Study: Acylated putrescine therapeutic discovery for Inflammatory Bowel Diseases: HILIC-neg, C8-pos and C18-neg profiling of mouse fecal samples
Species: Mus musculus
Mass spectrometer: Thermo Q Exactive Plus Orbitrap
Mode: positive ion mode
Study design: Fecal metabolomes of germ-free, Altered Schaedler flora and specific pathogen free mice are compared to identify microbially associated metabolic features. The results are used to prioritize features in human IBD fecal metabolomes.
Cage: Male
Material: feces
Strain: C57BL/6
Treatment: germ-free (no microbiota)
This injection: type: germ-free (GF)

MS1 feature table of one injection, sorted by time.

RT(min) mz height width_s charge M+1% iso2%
9.71 883.705 2.7e5 5 1 33 -
9.71 449.154 3.8e5 127 - - -
9.72 706.632 8.8e5 4 1 48 13
9.72 882.701 4.7e5 5 - - -
9.72 684.650 7.2e5 4 1 46 12
9.72 860.719 3.1e5 5 1 57 19
9.72 567.456 2.1e5 5 1 43 -
9.73 536.438 2.3e5 4 1 47 -
9.73 644.595 1.9e5 3 1 44 -
9.74 813.568 2.8e5 4 1 61 17
9.75 654.604 2.6e5 4 1 42 -
9.75 850.675 2.0e5 4 1 51 -
9.75 661.517 2.9e5 4 1 45 14
9.76 613.407 2.1e5 4 2 74 -
9.77 680.583 4.8e5 3 1 44 12
9.77 685.538 3.4e5 3 - - -
9.77 686.607 2.1e5 4 1 46 -
9.78 651.533 1.9e5 4 1 43 -
9.79 648.573 2.8e5 4 1 43 -
9.79 627.533 2.0e5 4 1 34 -
9.79 951.935 1.9e5 4 - - -
9.80 626.591 9.5e5 4 1 43 -
9.80 951.600 2.3e5 4 - - -
9.80 670.612 2.1e5 4 1 56 17
9.81 596.598 2.7e5 4 - - -
9.82 629.549 3.6e5 4 1 46 -
9.82 842.664 2.6e5 4 - - -
9.82 551.540 2.0e5 4 1 38 -
9.82 573.407 1.8e5 86 - - -
9.83 775.564 4.3e5 4 1 65 19
9.83 573.522 3.9e5 4 1 42 9
9.83 784.625 3.3e5 3 1 53 16
9.84 770.609 2.4e5 3 1 62 18
9.85 646.611 2.4e5 4 1 47 -
9.85 624.629 2.3e5 5 - - -
9.85 852.690 2.3e5 5 1 62 26
9.85 667.607 1.9e5 6 - - -
9.87 719.595 2.0e5 3 1 52 -
9.87 666.604 4.0e5 6 - - -
9.87 714.640 1.9e5 4 - - -
9.88 671.559 6.9e5 7 1 48 11
9.89 622.614 8.4e5 3 1 46 -
9.89 644.595 4.7e5 4 1 44 -
9.90 706.597 1.7e5 4 1 56 -
9.90 668.656 1.1e6 4 1 45 11
9.91 896.717 7.1e5 4 1 57 18
9.91 874.735 5.1e5 4 1 57 19
9.92 847.642 1.8e5 3 1 47 -
9.92 465.467 2.5e5 4 1 38 -
9.92 720.648 1.8e5 3 1 52 -
9.94 906.850 1.8e5 3 1 58 -
9.94 656.583 4.9e5 5 - - -
9.94 381.298 3.5e5 109 - - -
9.94 661.538 3.2e5 5 1 41 -
9.94 835.643 2.0e5 4 1 53 -
9.95 688.622 3.8e5 3 1 45 -
9.95 667.643 1.7e5 4 - - -
9.96 657.586 2.4e5 5 - - -
9.97 666.640 3.3e5 4 - - -
9.97 685.412 3.0e5 4 - - -
9.97 669.441 2.4e5 4 1 47 12
9.98 650.569 2.0e5 6 - - -
9.99 652.660 2.9e5 3 1 45 -
10.01 658.628 1.6e5 5 - - -
10.01 880.721 1.8e5 4 1 54 -
10.01 858.740 1.7e5 3 1 40 -
10.02 341.305 8.0e5 6 1 25 -
10.02 860.642 3.3e5 6 - - -
10.02 540.469 3.2e5 4 - - -
10.02 541.474 2.0e5 4 1 33 -
10.02 816.704 2.0e5 4 - - -
10.03 571.488 1.7e5 4 1 60 -
10.04 815.700 3.9e5 4 - - -
10.05 823.643 5.1e5 4 1 56 18
10.05 682.599 4.0e5 3 1 49 -
10.05 818.687 2.4e5 3 - - -
10.05 687.554 2.2e5 3 1 46 -
10.05 638.645 1.9e5 5 - - -
10.06 631.564 7.2e5 4 1 46 10
10.06 626.609 1.7e5 5 1 48 -
10.06 609.583 3.2e5 4 - - -
10.06 862.662 3.1e5 4 1 35 -
10.06 856.704 2.2e5 3 1 59 -
10.07 744.594 1.8e5 4 1 56 -
10.08 861.659 5.2e5 4 - - -
10.08 749.548 2.2e5 3 1 57 -
10.08 575.538 2.5e5 5 1 41 -
10.09 553.556 1.8e5 4 1 35 -
10.09 636.629 4.3e5 4 1 52 -
10.09 658.611 2.0e5 3 1 53 -
10.10 682.671 2.5e5 4 1 47 16
10.10 704.654 2.4e5 4 1 49 -
10.11 536.438 5.3e5 3 - - -
10.12 648.630 2.9e5 4 1 44 -
10.12 589.517 2.1e5 4 1 40 -
10.13 584.562 2.6e5 5 1 46 -
10.14 540.469 2.0e5 4 - - -
10.14 672.627 2.6e5 5 1 48 -
10.14 650.645 2.4e5 5 - - -
10.15 620.577 4.2e5 4 1 54 15
10.16 522.525 2.6e5 4 1 38 -
10.16 569.472 2.1e5 9 1 40 -
10.16 708.614 2.0e5 6 1 51 -
10.16 673.575 2.0e5 4 1 51 -
10.17 538.454 2.6e5 4 1 53 -
10.17 662.588 1.8e5 3 1 56 -
10.18 934.880 1.9e5 3 - - -
10.19 654.622 1.7e5 3 1 47 -
10.20 601.553 2.7e5 6 1 44 -
10.20 870.695 1.8e5 5 1 64 -
10.22 832.703 7.7e5 4 1 59 -
10.22 397.382 2.0e5 4 1 35 -
10.22 536.438 8.2e5 4 1 47 -
10.22 567.456 8.0e5 4 1 44 -
10.23 657.580 2.2e5 3 1 42 -
10.25 674.641 3.2e5 6 1 39 10
10.26 1059.000 3.9e5 18 - - -
10.26 589.553 2.4e5 5 1 44 -
10.27 1063.956 2.7e5 19 1 86 35
10.28 696.687 3.2e5 6 1 51 -
10.28 699.592 2.6e5 6 1 44 -
10.28 581.449 1.9e5 6 1 47 -
10.28 565.475 1.7e5 7 - - -
10.29 543.493 4.6e5 7 1 47 12
10.29 718.669 2.9e5 6 1 54 -
10.29 684.614 2.7e5 10 1 51 14
10.29 681.687 2.0e5 4 1 34 -
10.29 689.570 1.8e5 11 1 45 -
10.29 542.485 1.8e5 7 - - -
10.29 694.635 1.7e5 4 1 39 -
10.31 1060.003 3.3e5 18 - - -
10.32 744.593 4.9e5 3 1 60 18
10.32 749.548 3.8e5 4 1 52 14
10.32 918.725 2.5e5 7 1 35 -
10.32 662.623 7.8e5 3 1 57 16
10.32 669.537 4.3e5 4 1 57 14
10.32 839.674 1.7e5 3 1 42 -
10.32 913.770 1.7e5 5 1 51 -
10.33 613.571 2.6e5 3 - - -
10.33 614.573 1.9e5 5 - - -
10.34 912.766 2.7e5 7 - - -
10.34 863.675 2.1e5 4 - - -
10.34 917.721 4.1e5 6 - - -
10.36 686.643 4.0e5 3 - - -
10.36 664.660 3.5e5 4 1 49 -
10.36 635.598 1.7e5 5 1 56 -
10.37 744.629 5.6e5 4 1 51 15
10.37 611.598 2.0e5 3 - - -
10.37 633.580 3.9e5 4 1 44 -
10.37 749.585 2.1e5 4 1 59 19
10.38 687.646 1.8e5 4 - - -
10.38 670.635 3.3e5 6 1 46 -
10.38 615.569 2.0e5 7 - - -
10.38 593.585 1.7e5 5 1 43 -
10.39 675.590 5.8e5 6 1 47 -
10.44 893.721 5.7e5 5 1 56 -
10.44 888.766 4.5e5 4 1 55 19
10.44 654.640 3.1e5 4 1 51 -
10.45 668.656 2.0e5 5 1 48 -
10.45 637.613 5.5e5 4 1 49 15
10.46 567.490 6.8e5 5 1 45 9
10.46 688.658 2.8e5 4 1 44 -
10.46 619.602 1.8e5 4 - - -
10.46 576.551 8.2e5 4 1 47 10
10.46 828.687 3.3e5 3 1 65 -
10.47 666.676 3.6e5 4 1 40 13
10.47 835.600 3.1e5 4 1 57 25
10.47 603.569 2.3e5 6 - - -
10.48 664.660 7.1e5 4 1 51 -
10.48 817.611 1.9e5 3 - - -
10.49 686.642 3.0e5 4 1 59 -
10.51 662.624 3.1e5 3 1 60 19
10.51 667.579 2.6e5 3 1 50 14
10.52 612.594 2.1e5 4 1 52 -
10.52 617.548 1.6e5 5 1 42 -
10.53 700.659 3.7e5 6 1 52 -
10.53 678.676 3.2e5 4 - - -
10.57 919.737 2.4e5 7 1 66 24
10.57 550.556 2.2e5 4 1 40 -
10.57 629.585 2.0e5 6 1 51 -
10.59 869.724 2.6e5 4 1 52 18
10.59 705.616 2.1e5 3 1 47 -
10.59 717.599 2.0e5 7 1 39 -
10.59 712.644 2.5e5 7 1 53 -
10.63 702.673 4.3e5 4 1 49 12
10.63 754.650 7.0e5 4 1 62 20
10.63 841.611 5.8e5 4 1 66 19
10.63 680.692 5.2e5 5 1 48 14
10.63 850.671 1.8e5 3 1 61 -
10.63 759.605 7.2e5 4 1 57 17
10.63 775.579 2.3e5 4 1 58 26
10.64 836.656 3.7e5 4 1 77 25
10.65 832.241 1.1e6 4 - - -
10.65 831.664 2.0e5 4 1 48 -
10.66 833.242 9.5e5 4 1 78 39
10.66 617.585 1.8e5 5 - - -
10.67 700.658 4.4e5 4 1 46 -
10.68 678.676 8.0e5 4 1 51 -
10.68 895.737 2.3e5 5 1 66 26
10.72 551.425 3.2e5 52 1 42 -
10.73 912.766 2.5e5 4 1 58 -
10.73 917.722 1.8e5 4 - - -
10.74 661.611 6.5e5 4 1 52 10
10.75 639.629 3.7e5 3 1 45 -
10.75 826.671 6.3e5 4 1 56 19
10.75 621.617 1.7e5 5 1 53 -
10.75 833.584 5.1e5 4 1 57 24
10.77 703.623 2.0e5 7 1 60 -
10.81 665.645 2.8e5 5 1 47 15
10.83 687.627 7.2e5 5 - - -
10.83 782.645 5.3e5 3 1 54 19
10.83 787.602 4.4e5 4 1 59 18
10.83 682.671 2.0e5 5 - - -
10.83 696.687 1.8e5 4 1 54 -
10.86 688.639 8.6e5 4 1 56 17
10.86 771.605 2.3e5 4 1 55 -
10.86 693.595 2.7e5 4 1 55 22
10.87 766.651 2.0e5 3 - - -
10.87 702.655 1.8e5 3 1 50 -
10.88 840.742 1.7e5 5 1 69 36
10.90 713.642 2.0e5 4 1 50 -
10.95 768.666 5.7e5 4 1 58 19
10.95 367.336 2.2e5 4 1 34 -
10.95 789.594 2.0e5 3 1 65 19
10.96 773.620 7.2e5 3 1 53 18
10.96 745.632 4.4e5 4 1 50 15
10.96 740.676 6.7e5 4 1 49 -
10.96 627.512 1.7e5 4 1 49 -
10.96 772.613 1.7e5 4 - - -
10.99 721.626 5.4e5 4 1 65 21
10.99 840.603 3.2e5 6 - - -
11.00 716.670 8.5e5 4 1 62 22
11.00 857.584 3.6e5 5 1 57 27
11.00 850.671 2.0e5 5 1 66 30
11.00 833.584 8.5e5 4 1 64 23
11.00 836.655 8.2e5 5 1 67 22
11.00 854.681 2.4e5 4 1 59 23
11.01 853.682 2.6e5 3 - - -
11.03 892.739 9.4e5 4 1 59 25
11.04 897.695 7.2e5 4 1 62 25
11.05 766.693 1.9e5 5 1 68 -
11.10 887.689 2.7e5 4 1 71 -
11.10 754.692 1.8e5 6 1 49 19
11.10 882.734 3.0e5 3 1 53 18
11.12 689.642 5.4e5 4 1 48 14
11.12 667.660 2.5e5 4 1 54 17
11.12 711.605 2.2e5 5 1 57 16
11.12 797.664 1.8e5 5 1 51 -
11.13 376.297 2.4e5 108 - - -
11.13 792.708 2.2e5 5 - - -
11.13 392.314 1.7e5 143 - - -
11.15 282.204 2.6e5 57 - - -
11.16 868.739 4.7e5 4 1 62 24
11.17 906.260 8.3e5 3 1 86 73
11.17 873.695 4.5e5 4 1 58 -
11.17 715.658 3.5e5 4 1 48 17
11.18 693.676 1.6e5 4 1 46 -
11.21 818.724 3.9e5 4 1 60 16
11.21 823.679 3.2e5 4 1 57 18
11.24 629.528 1.9e5 3 - - -
11.25 369.352 2.5e5 4 1 29 -
11.25 822.713 1.9e5 3 - - -
11.26 827.668 1.7e5 3 - - -
11.27 768.708 8.9e5 5 - - -
11.27 773.663 5.0e5 5 1 55 -
11.28 769.711 4.8e5 6 - - -
11.29 844.740 1.1e6 4 1 58 18
11.30 849.695 8.3e5 4 1 59 20
11.32 847.658 2.1e5 4 1 65 -
11.33 842.703 1.8e5 3 1 62 -
11.35 794.724 5.5e5 5 - - -
11.36 799.679 3.7e5 4 1 66 -
11.36 711.605 5.8e5 3 1 49 -
11.36 795.727 3.2e5 5 - - -
11.37 706.650 9.6e5 3 1 52 18
11.37 720.666 1.9e5 4 1 43 24
11.38 880.718 2.5e5 3 1 70 20
11.38 409.383 4.1e5 4 1 40 -
11.38 885.674 2.2e5 3 1 62 -
11.38 302.305 1.9e5 52 - - -
11.39 884.771 8.8e5 4 1 68 21
11.39 891.684 8.3e5 4 1 67 26
11.39 332.316 1.9e5 254 1 23 -
11.40 780.665 1.9e5 4 1 64 -
11.41 771.605 7.1e5 3 1 68 18
11.41 782.723 5.6e5 5 - - -
11.41 787.679 3.5e5 4 - - -
11.43 783.726 3.6e5 5 - - -
11.43 834.754 2.7e5 4 1 58 -
11.43 841.668 1.9e5 3 1 57 22
11.43 788.682 1.7e5 4 1 69 -
11.44 863.709 1.6e5 3 1 63 -
11.45 330.337 5.2e5 71 - - -
11.45 858.755 3.7e5 4 1 66 -
11.46 784.732 3.4e5 5 1 53 19
11.46 939.796 1.7e5 3 1 41 -
11.46 850.707 1.9e5 3 - - -
11.46 356.352 1.7e5 48 - - -
11.47 904.735 8.1e5 4 1 18 -
11.48 919.704 6.4e5 5 1 38 10
11.48 938.795 2.5e5 4 - - -
11.48 937.796 2.0e5 3 - - -
11.48 258.279 1.9e5 212 - - -
11.48 304.285 4.5e5 270 - - -
11.48 244.263 2.2e5 258 - - -
11.53 860.770 6.8e5 3 1 62 18
11.53 867.684 4.7e5 4 1 59 -
11.53 664.603 4.1e5 4 1 47 11
11.53 669.558 3.1e5 3 1 53 19
11.54 696.665 3.6e5 3 1 55 16
11.54 884.771 3.2e5 4 1 70 -
11.57 817.668 2.7e5 3 1 51 23
11.57 810.754 4.9e5 4 1 63 17
11.58 786.747 1.8e5 4 1 64 -
11.58 430.889 1.6e5 275 - - -
11.59 834.755 2.5e5 5 1 68 -
11.59 914.792 2.1e5 5 - - -
11.60 256.906 1.7e5 201 - - -
11.61 863.691 3.2e5 4 - - -
11.61 864.696 2.8e5 3 1 30 -
11.61 458.348 2.2e5 36 - - -
11.61 834.827 1.9e5 4 - - -
11.61 327.008 2.8e5 310 - - -
11.61 894.734 2.2e5 3 1 88 -
11.62 882.724 5.2e5 4 1 33 -
11.63 885.673 7.9e5 4 - - -
11.63 843.707 5.8e5 4 1 34 7
11.63 825.675 7.4e5 5 1 65 -
11.63 713.621 5.6e5 4 1 52 14
11.63 856.718 2.3e5 5 1 75 -
11.63 849.663 2.2e5 4 1 23 -
11.63 722.680 1.7e5 3 1 68 -
11.64 431.352 2.3e5 4 - - -
11.64 842.702 1.1e6 5 - - -
11.64 846.650 2.7e5 3 - - -
11.65 980.278 6.5e5 4 1 92 85
11.65 863.631 2.1e5 3 1 68 24
11.65 984.275 1.8e5 4 1 47 -
11.65 690.618 6.3e5 4 1 67 -
11.65 695.574 4.9e5 4 1 46 -
11.65 683.573 2.4e5 7 1 61 -
11.65 704.634 4.4e5 5 - - -
11.66 381.351 2.1e5 5 - - -
11.66 836.770 5.4e5 4 1 64 18
11.67 709.589 1.9e5 3 1 48 -
11.68 860.770 4.6e5 4 1 61 -
11.68 705.637 2.5e5 5 - - -
11.68 802.764 2.3e5 3 1 43 22
11.68 922.785 2.2e5 5 1 88 -
11.68 399.251 1.8e5 286 - - -
11.68 228.933 3.0e5 237 - - -
11.68 825.765 2.3e5 5 - - -
11.68 940.809 2.0e5 4 - - -
11.69 921.719 5.1e5 4 - - -
11.70 914.807 7.3e5 4 1 29 -
11.70 906.750 6.5e5 4 1 20 -
11.70 922.720 1.8e5 3 - - -
11.71 678.618 4.8e5 7 1 54 15
11.71 317.324 2.8e5 254 - - -
11.73 810.754 1.0e6 5 1 62 16
11.73 352.321 4.3e5 427 - - -
11.73 815.710 3.5e5 5 1 50 -
11.74 575.503 1.8e5 3 1 36 -
11.75 891.742 2.3e5 4 - - -
11.77 929.756 2.6e5 4 1 55 -
11.78 924.801 4.5e5 5 1 61 24
11.79 680.634 6.9e5 4 1 53 22
11.79 687.548 2.4e5 3 1 52 -
11.82 836.771 3.6e5 5 1 54 -
11.82 841.727 1.9e5 4 - - -
11.84 961.933 1.6e5 4 - - -
11.86 862.858 3.1e5 4 1 61 23
11.86 961.598 1.6e5 4 - - -
11.87 718.650 2.2e5 4 1 57 -
11.88 395.367 9.2e5 5 1 27 -
11.88 397.383 2.5e5 4 - - -
11.88 845.700 8.0e5 4 1 58 23
11.89 831.732 8.7e5 4 1 25 6
11.90 827.780 6.2e5 4 1 17 -
11.90 551.504 2.9e5 4 1 37 -
11.90 710.681 2.3e5 4 1 50 22
11.90 867.741 1.7e5 4 - - -
11.93 720.665 6.3e5 4 - - -
11.93 713.612 2.5e5 4 - - -
11.94 727.579 1.9e5 3 - - -
11.94 712.609 8.6e5 4 - - -
11.95 721.669 3.6e5 4 1 35 -
11.95 230.248 2.2e5 206 - - -
11.95 372.347 2.1e5 317 - - -
11.97 857.748 1.1e6 5 1 27 -
11.97 871.715 8.7e5 5 1 59 -
11.97 384.371 5.3e5 4 1 14 -
11.99 873.720 2.2e5 5 1 33 -
11.99 853.796 7.0e5 6 1 22 -
11.99 701.563 2.4e5 5 1 42 -
12.00 931.772 6.0e5 4 1 70 -
12.00 940.833 1.8e5 4 1 58 -
12.00 893.757 2.1e5 5 1 60 24
12.00 642.620 1.7e5 3 1 57 -
12.01 647.575 2.4e5 4 - - -
